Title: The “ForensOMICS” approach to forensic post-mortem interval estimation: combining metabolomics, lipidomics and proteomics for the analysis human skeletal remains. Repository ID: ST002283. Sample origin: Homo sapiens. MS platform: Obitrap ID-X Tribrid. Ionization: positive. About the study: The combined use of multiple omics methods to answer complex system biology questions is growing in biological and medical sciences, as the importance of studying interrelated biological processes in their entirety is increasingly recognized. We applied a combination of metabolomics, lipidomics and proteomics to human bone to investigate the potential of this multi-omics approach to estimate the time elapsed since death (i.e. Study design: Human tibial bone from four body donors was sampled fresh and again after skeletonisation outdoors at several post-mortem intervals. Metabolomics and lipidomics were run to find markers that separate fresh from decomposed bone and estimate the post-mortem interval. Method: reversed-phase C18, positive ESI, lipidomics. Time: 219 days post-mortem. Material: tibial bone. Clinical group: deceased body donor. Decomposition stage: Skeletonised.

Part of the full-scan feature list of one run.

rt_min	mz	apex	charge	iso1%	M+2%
8.54	717.6246	2.8e5	-	-	-
8.55	744.6521	6.3e5	1	55	-
8.55	756.6370	3.2e5	1	48	-
8.55	593.5996	2.8e5	-	-	-
8.55	721.5761	2.7e5	-	-	-
8.56	983.2603	9.0e5	1	90	65
8.56	982.2599	8.9e5	-	-	-
8.56	836.6167	7.0e5	1	47	-
8.56	716.6208	5.6e5	-	-	-
8.56	636.7825	5.2e5	-	-	-
8.56	524.4165	3.5e5	-	-	-
8.56	448.3394	3.4e5	-	-	-
8.56	487.3627	2.8e5	-	-	-
8.56	470.8541	2.6e5	-	-	-
8.56	680.8085	2.6e5	-	-	-
8.56	610.5420	2.5e5	1	45	-
8.56	722.5794	2.4e5	-	-	-
8.56	726.6423	2.2e5	-	-	-
8.56	718.5287	1.9e5	-	-	-
8.56	651.7921	1.9e5	-	-	-
8.58	1010.2908	4.0e5	1	92	77
8.58	676.4813	2.2e5	-	-	-
8.58	761.6551	2.0e5	-	-	-
8.58	510.0351	2.0e5	-	-	-
8.58	1013.2896	2.5e5	-	-	-
8.58	808.6682	2.4e5	-	-	-
8.58	611.6101	2.2e5	-	-	-
8.58	612.6114	1.8e5	-	-	-
8.58	608.1003	1.8e5	-	-	-
8.61	636.5581	5.1e5	1	60	-
8.61	500.3897	2.5e5	-	-	-
8.61	569.0708	2.2e5	-	-	-
8.61	742.6376	2.0e5	-	-	-
8.63	572.9354	3.2e5	-	-	-
8.63	642.4462	2.6e5	-	-	-
8.63	642.6053	2.4e5	-	-	-
8.63	666.4688	2.1e5	-	-	-
8.64	832.6817	6.6e5	1	51	24
8.64	800.6741	6.6e5	1	33	-
8.64	734.5709	6.3e5	1	51	-
8.64	590.5503	4.7e5	1	50	-
8.64	628.5890	2.9e5	-	-	-
8.64	766.6579	2.4e5	1	44	-
8.64	664.5882	2.0e5	-	-	-
8.65	875.6887	3.4e5	-	-	-
8.67	773.6552	6.5e5	1	50	-
8.67	923.2939	2.1e5	-	-	-
8.67	922.2930	2.0e5	-	-	-
8.68	593.5712	3.0e5	-	-	-
8.68	844.6463	2.7e5	-	-	-
8.68	924.2919	2.1e5	-	-	-
8.71	592.5679	5.5e5	-	-	-
8.71	732.6645	2.1e5	-	-	-
8.72	733.5923	5.3e5	1	54	-
8.72	675.5881	3.9e5	1	52	-
8.72	800.6183	2.3e5	1	63	-
8.72	774.6977	1.9e5	-	-	-
8.74	491.4270	2.5e5	1	41	-
8.74	711.6298	2.0e5	-	-	-
8.75	630.4777	2.3e5	-	-	-
8.76	733.6637	3.4e5	1	64	-
8.78	699.5941	3.5e5	-	-	-
8.79	772.5867	9.5e5	1	44	19
8.79	669.6048	7.9e5	1	43	-
8.79	836.5911	6.2e5	-	-	-
8.79	800.5631	5.4e5	-	-	-
8.79	578.5159	5.0e5	1	29	-
8.79	568.4026	4.9e5	-	-	-
8.79	497.4262	4.8e5	-	-	-
8.79	747.6775	4.4e5	1	62	-
8.79	713.0121	4.1e5	-	-	-
8.79	822.5753	4.0e5	-	-	-
8.79	392.3391	3.6e5	-	-	-
8.79	453.3999	3.6e5	-	-	-
8.79	691.5868	3.5e5	-	-	-
8.79	666.1330	3.4e5	-	-	-
8.79	696.0143	3.0e5	-	-	-
8.79	627.1038	2.8e5	-	-	-
8.79	550.4849	2.8e5	-	-	-
8.79	392.3755	2.7e5	-	-	-
8.79	967.6671	2.6e5	-	-	-
8.79	932.1400	2.6e5	-	-	-
8.79	564.0738	2.5e5	-	-	-
8.79	520.3347	2.4e5	-	-	-
8.79	394.3181	2.3e5	-	-	-
8.79	780.6732	2.2e5	-	-	-
8.79	582.5952	2.1e5	-	-	-
8.79	742.6368	2.0e5	-	-	-
8.79	823.0769	2.0e5	-	-	-
8.79	525.0449	2.0e5	-	-	-
8.79	514.3777	1.9e5	-	-	-
8.79	642.1142	1.9e5	-	-	-
8.83	646.6154	4.1e5	-	-	-
8.83	519.7130	2.3e5	-	-	-
8.86	568.5680	9.8e5	1	35	-
8.86	662.5892	6.1e5	1	58	-
8.86	802.6814	2.9e5	-	-	-
8.86	740.6408	2.0e5	1	65	-
8.86	698.6318	1.9e5	-	-	-
8.86	718.5650	1.8e5	-	-	-
